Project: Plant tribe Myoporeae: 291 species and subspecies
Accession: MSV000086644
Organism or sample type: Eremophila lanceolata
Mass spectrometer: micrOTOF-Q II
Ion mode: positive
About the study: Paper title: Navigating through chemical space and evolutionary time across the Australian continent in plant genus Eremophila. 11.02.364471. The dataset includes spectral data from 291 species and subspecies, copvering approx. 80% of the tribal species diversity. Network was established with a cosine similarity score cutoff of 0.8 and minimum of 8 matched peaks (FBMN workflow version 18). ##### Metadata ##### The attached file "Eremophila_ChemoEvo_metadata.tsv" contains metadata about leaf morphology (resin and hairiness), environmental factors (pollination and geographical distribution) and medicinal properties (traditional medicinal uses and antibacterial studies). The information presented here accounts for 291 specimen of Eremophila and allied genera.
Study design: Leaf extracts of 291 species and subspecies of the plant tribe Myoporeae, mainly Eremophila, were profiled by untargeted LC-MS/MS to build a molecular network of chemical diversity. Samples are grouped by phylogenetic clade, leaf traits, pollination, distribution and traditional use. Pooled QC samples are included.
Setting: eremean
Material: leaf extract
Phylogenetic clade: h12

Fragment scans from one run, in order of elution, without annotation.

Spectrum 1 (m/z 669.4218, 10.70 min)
#Mass;Int.
271.208;5
299.198;11
317.211;47
318.211;16
335.221;100
336.224;23

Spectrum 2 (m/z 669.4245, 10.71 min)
#Mass;Int.
271.204;7
299.204;9
317.212;46
318.214;12
335.222;100
336.223;28
337.228;5

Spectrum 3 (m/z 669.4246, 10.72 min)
#Mass;Int.
271.209;5
299.207;7
317.211;56
318.218;13
335.220;100
336.223;22

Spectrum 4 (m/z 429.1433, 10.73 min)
#Mass;Int.
165.055;14
173.056;14
173.127;5
179.033;26
181.085;100
182.089;19
195.075;5
203.069;19
204.086;5
219.104;5
231.066;24
233.079;8
248.097;5
399.146;12

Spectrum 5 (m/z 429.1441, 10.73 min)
#Mass;Int.
145.065;8
165.053;18
173.061;11
179.034;39
181.085;100
182.092;5
203.068;19
219.098;6
231.064;27
233.080;10
306.258;5
381.156;6
399.139;13
400.144;7

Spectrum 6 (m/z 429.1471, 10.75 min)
#Mass;Int.
145.066;7
165.056;10
173.066;8
179.037;16
181.087;100
182.091;6
203.079;13
209.117;7
231.061;21
232.079;9
315.196;6
333.201;10
399.145;16
400.145;6

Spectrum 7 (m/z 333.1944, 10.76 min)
#Mass;Int.
69.070;26
95.085;17
97.065;12
119.086;19
147.081;90
159.114;14
161.099;32
173.097;29
175.111;17
201.130;28
271.205;100
281.190;18
299.200;38
317.215;15

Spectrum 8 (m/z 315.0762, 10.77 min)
#Mass;Int.
91.054;13
117.067;16
119.088;20
129.067;24
131.089;9
145.064;8
173.092;8
254.056;62
271.204;24
282.051;100
283.055;22
299.199;8
300.065;65
301.068;14

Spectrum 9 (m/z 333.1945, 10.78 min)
#Mass;Int.
69.071;14
81.070;11
119.086;19
135.118;12
147.081;63
159.076;13
161.094;26
173.095;20
183.118;12
201.128;27
271.205;100
281.190;11
299.200;48
317.211;20

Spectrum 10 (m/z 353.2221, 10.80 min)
#Mass;Int.
95.048;45
95.087;27
119.085;26
145.101;29
147.081;32
159.115;30
177.126;26
233.185;35
259.167;38
271.206;46
289.218;62
299.200;51
317.211;100
318.212;34

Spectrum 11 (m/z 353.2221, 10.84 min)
#Mass;Int.
95.049;39
95.085;19
107.087;18
119.086;19
147.079;31
213.163;22
233.154;31
233.191;21
259.167;36
271.207;32
289.216;58
299.199;49
317.213;100
318.213;21

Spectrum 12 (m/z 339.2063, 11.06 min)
#Mass;Int.
95.085;12
107.087;12
131.086;23
177.087;12
191.106;14
205.124;22
219.141;100
220.139;13
245.152;12
257.191;23
275.197;37
285.187;29
302.223;12
303.195;84

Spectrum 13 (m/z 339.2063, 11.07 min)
#Mass;Int.
95.086;14
131.085;13
135.115;12
191.107;14
201.133;17
205.123;16
219.139;100
220.139;26
257.187;17
275.201;38
276.212;12
285.185;32
303.197;87
304.200;23

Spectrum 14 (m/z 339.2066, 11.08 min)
#Mass;Int.
95.086;11
109.104;9
131.084;10
159.121;9
191.109;17
201.127;13
205.122;14
219.138;100
220.141;16
257.190;14
275.200;33
285.187;19
303.196;81
304.200;21

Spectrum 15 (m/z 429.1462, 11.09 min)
#Mass;Int.
145.065;5
165.057;20
173.060;17
179.030;16
181.087;100
182.090;7
203.068;21
204.073;8
231.063;28
233.079;5
233.108;4
399.146;7
400.150;6
429.150;11

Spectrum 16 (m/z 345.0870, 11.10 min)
#Mass;Int.
131.103;6
284.069;29
287.077;8
312.066;100
313.063;19
314.071;5
330.074;92
331.080;22

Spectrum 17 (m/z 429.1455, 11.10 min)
#Mass;Int.
165.052;18
173.061;19
179.037;17
181.086;100
182.088;14
195.065;6
203.069;15
231.067;24
233.079;8
399.150;11

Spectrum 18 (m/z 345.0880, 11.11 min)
#Mass;Int.
284.067;47
285.081;7
312.063;100
313.069;17
315.054;5
329.095;6
330.072;92
331.082;17

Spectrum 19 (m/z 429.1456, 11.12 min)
#Mass;Int.
145.065;7
165.055;22
166.067;4
173.060;11
179.035;20
181.086;100
182.087;17
195.064;10
203.073;17
204.074;5
231.067;17
233.075;5
399.144;12
429.148;10

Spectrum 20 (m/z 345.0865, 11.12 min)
#Mass;Int.
284.068;41
285.068;6
312.063;100
313.066;15
315.041;4
329.066;5
330.074;95
331.078;18

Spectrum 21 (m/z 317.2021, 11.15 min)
#Mass;Int.
81.070;17
93.069;15
95.086;16
107.049;100
107.083;25
117.070;18
119.086;20
121.112;15
131.085;27
145.097;17
147.080;22
159.117;21
271.203;25
301.213;22

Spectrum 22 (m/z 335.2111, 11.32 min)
#Mass;Int.
95.084;45
107.085;41
117.068;42
119.086;50
129.070;44
145.064;48
145.100;55
147.080;100
159.116;47
201.128;45
225.162;44
253.193;41
271.205;53
299.202;60

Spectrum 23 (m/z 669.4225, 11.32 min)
#Mass;Int.
131.085;4
253.196;6
281.208;7
289.218;4
299.200;100
300.203;28
301.214;5
317.209;58
318.213;12
335.222;89
336.222;24
337.234;5

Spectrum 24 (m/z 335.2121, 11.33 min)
#Mass;Int.
81.070;60
95.086;50
117.069;53
119.086;64
129.070;50
131.086;53
145.066;56
147.081;100
187.113;56
201.130;51
225.162;49
271.207;66
281.189;51
299.199;71

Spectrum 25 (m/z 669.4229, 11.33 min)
#Mass;Int.
271.204;6
281.192;5
289.216;5
299.201;100
299.284;6
300.204;27
317.212;60
318.212;16
335.220;97
336.227;22

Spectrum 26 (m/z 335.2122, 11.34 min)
#Mass;Int.
69.069;46
95.085;42
107.085;38
117.070;50
119.084;52
129.071;51
131.085;51
143.086;42
145.065;39
147.081;100
225.166;48
253.195;44
271.207;59
299.198;85

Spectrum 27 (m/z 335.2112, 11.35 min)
#Mass;Int.
95.086;58
119.086;65
129.070;41
131.085;42
143.084;45
145.063;48
147.081;100
159.116;41
187.111;65
197.131;41
225.165;61
253.194;50
271.206;81
299.199;84

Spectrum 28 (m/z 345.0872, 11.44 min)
#Mass;Int.
270.056;18
284.070;100
299.055;44
300.065;18
301.071;21
311.061;47
312.063;65
315.048;63
315.095;40
329.065;50
330.074;71
343.092;21

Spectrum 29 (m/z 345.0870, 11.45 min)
#Mass;Int.
256.066;14
269.200;9
284.067;100
285.073;19
287.052;19
299.054;61
300.062;9
301.063;16
301.103;11
311.055;20
312.060;44
315.051;63
329.069;45
330.076;28

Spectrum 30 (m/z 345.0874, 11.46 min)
#Mass;Int.
255.067;11
256.068;20
284.068;100
285.071;15
287.059;9
299.061;43
300.066;15
301.068;28
311.055;14
312.061;43
313.084;9
315.047;72
329.063;50
330.075;27

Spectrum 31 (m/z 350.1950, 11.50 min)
#Mass;Int.
69.068;7
95.085;11
173.122;8
229.127;7
239.186;7
243.175;13
257.194;30
267.168;11
285.185;100
286.190;24
287.198;9
303.200;13
313.182;14
315.206;11

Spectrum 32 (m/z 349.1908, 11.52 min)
#Mass;Int.
107.086;5
123.113;4
135.082;5
163.072;4
215.108;7
229.164;6
257.191;20
267.175;7
285.183;100
286.193;17
295.167;4
303.196;15
313.183;22
331.196;5

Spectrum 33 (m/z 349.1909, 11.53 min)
#Mass;Int.
159.041;5
161.058;7
187.113;5
201.123;5
215.102;9
257.188;29
258.190;5
267.197;9
269.184;5
285.185;100
286.188;31
303.199;11
313.181;18
331.196;5

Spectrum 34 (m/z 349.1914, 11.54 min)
#Mass;Int.
95.086;9
133.104;4
157.067;4
215.104;9
215.172;4
257.191;23
258.192;5
267.173;9
285.187;100
286.189;15
295.169;6
303.194;16
313.179;22
331.197;7

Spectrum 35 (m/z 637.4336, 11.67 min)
#Mass;Int.
131.087;10
149.095;31
150.095;7
295.212;7
301.217;100
302.220;25
302.377;7
303.222;13
313.217;7
319.226;82
320.232;20
321.209;12
601.421;8
619.437;8

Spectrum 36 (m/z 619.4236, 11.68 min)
#Mass;Int.
131.086;29
289.215;12
299.199;10
301.214;44
317.211;16
319.218;11
329.207;9
431.289;18
432.293;12
449.312;27
450.308;14
601.416;41
602.424;26
619.432;100

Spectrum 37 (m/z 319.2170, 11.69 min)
#Mass;Int.
81.069;43
91.054;37
93.071;42
95.086;56
107.087;34
109.064;39
119.087;43
131.086;90
133.099;58
145.100;77
149.098;36
159.117;42
273.218;37
301.216;100

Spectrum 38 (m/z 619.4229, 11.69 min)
#Mass;Int.
119.088;26
131.087;34
149.096;21
289.218;27
301.217;85
302.220;28
317.208;20
329.213;41
431.294;52
432.294;19
449.302;62
583.398;22
601.420;100
602.431;38

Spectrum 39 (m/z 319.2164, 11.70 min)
#Mass;Int.
93.070;41
95.087;42
105.070;42
107.086;50
109.064;38
119.086;36
121.102;38
131.085;100
133.101;44
145.103;78
149.098;34
159.116;39
255.207;52
301.215;79

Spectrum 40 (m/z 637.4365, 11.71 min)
#Mass;Int.
121.099;4
131.085;6
149.097;53
289.208;5
301.215;100
302.217;28
303.224;5
319.228;77
320.230;21
347.216;5
601.417;4
619.423;12
620.433;4

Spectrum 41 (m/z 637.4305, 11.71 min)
#Mass;Int.
131.085;4
149.099;25
283.210;5
301.215;100
302.220;20
303.226;12
319.228;83
320.233;17
619.428;9
620.448;4

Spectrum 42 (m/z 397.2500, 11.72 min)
#Mass;Int.
95.092;10
131.085;19
133.099;12
145.103;28
159.115;16
207.138;10
215.174;11
243.180;12
273.222;9
283.201;11
289.220;44
301.216;100
302.220;20
319.227;24

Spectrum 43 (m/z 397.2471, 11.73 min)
#Mass;Int.
95.088;8
131.085;9
133.102;10
145.100;19
159.115;11
195.134;8
207.150;9
243.179;7
273.208;8
289.216;32
290.226;9
301.216;100
302.223;23
319.223;22

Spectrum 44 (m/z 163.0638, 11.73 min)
#Mass;Int.
91.055;53
92.058;5
102.047;5
115.055;52
116.056;5
117.070;100
118.075;6
119.082;5
145.064;5

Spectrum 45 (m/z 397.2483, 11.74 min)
#Mass;Int.
95.086;6
131.083;14
133.101;7
145.101;14
159.114;5
186.140;5
199.147;8
243.169;10
255.212;10
283.210;12
289.216;23
301.214;100
302.220;25
319.224;14

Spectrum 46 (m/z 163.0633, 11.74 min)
#Mass;Int.
91.054;49
115.055;66
116.058;4
117.069;100
118.073;12
155.062;4

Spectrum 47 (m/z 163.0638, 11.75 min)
#Mass;Int.
65.036;5
91.054;56
92.057;7
115.054;59
116.062;6
117.071;100
118.074;6

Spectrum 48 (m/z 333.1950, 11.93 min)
#Mass;Int.
117.070;100
118.073;15
119.084;12
121.104;9
131.089;10
145.064;75
147.080;7
159.096;6
171.116;12
185.130;6
199.118;14
211.146;6
239.133;6
317.210;9

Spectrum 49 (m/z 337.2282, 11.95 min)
#Mass;Int.
81.071;18
95.086;20
111.082;31
131.084;38
133.101;35
135.118;19
145.102;38
159.117;30
173.131;18
255.210;18
283.208;18
289.213;21
301.219;100
302.226;21

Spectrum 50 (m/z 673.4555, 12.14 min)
#Mass;Int.
283.201;5
289.213;12
301.217;100
302.225;14
319.230;16
320.226;7
336.216;5

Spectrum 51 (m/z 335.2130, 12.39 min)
#Mass;Int.
81.073;10
91.056;17
95.087;19
109.064;9
109.102;20
119.083;17
133.069;9
133.103;14
147.081;100
148.083;15
165.094;13
171.113;8
273.217;13
317.216;13

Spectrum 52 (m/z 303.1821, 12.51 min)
#Mass;Int.
69.072;16
81.070;20
95.086;16
105.069;31
107.085;23
109.102;21
115.057;11
119.087;12
121.100;11
123.117;12
133.065;100
135.115;18
153.128;12
159.116;12

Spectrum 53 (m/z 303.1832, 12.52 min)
#Mass;Int.
69.070;8
81.068;12
93.069;11
95.087;17
97.063;11
105.071;34
107.083;14
109.099;14
115.051;9
119.089;11
121.106;11
133.065;100
134.068;13
153.129;11

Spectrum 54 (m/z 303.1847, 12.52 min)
#Mass;Int.
69.069;6
81.071;8
83.084;7
95.084;8
105.070;24
107.086;8
115.061;6
119.084;6
133.065;100
134.069;9
135.119;7
153.130;10
159.116;7
161.158;8

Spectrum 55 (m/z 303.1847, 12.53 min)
#Mass;Int.
69.073;6
81.070;7
95.085;9
105.071;21
109.102;6
115.052;7
125.137;5
131.089;6
133.066;100
134.070;8
145.102;7
153.127;10
159.116;7
199.142;5

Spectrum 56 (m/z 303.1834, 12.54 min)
#Mass;Int.
69.071;9
81.070;9
83.085;5
95.084;9
105.070;26
109.100;11
115.055;5
119.086;7
131.047;5
133.065;100
134.068;15
153.126;8
187.150;4

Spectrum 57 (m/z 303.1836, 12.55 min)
#Mass;Int.
69.068;10
79.053;5
81.071;10
95.085;12
97.063;4
105.069;22
109.101;9
115.053;5
119.084;5
131.084;4
133.065;100
134.068;7
135.118;5
153.126;9

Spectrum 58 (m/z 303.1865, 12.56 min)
#Mass;Int.
81.069;12
83.084;9
93.069;5
95.087;7
97.063;7
105.070;24
109.102;10
119.085;6
121.097;5
123.116;4
133.065;100
134.069;9
135.117;6
153.129;9

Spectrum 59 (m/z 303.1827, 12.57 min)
#Mass;Int.
69.068;7
77.040;5
81.072;12
95.087;10
97.065;7
105.070;28
109.102;10
117.071;6
119.083;10
133.064;100
134.068;8
135.121;5
153.134;9
201.125;6

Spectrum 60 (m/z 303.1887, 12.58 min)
#Mass;Int.
69.070;10
81.070;11
95.086;14
97.065;8
105.070;17
107.086;10
109.101;14
119.087;10
133.065;100
145.102;9
147.116;9
153.126;10
159.116;9
171.119;9
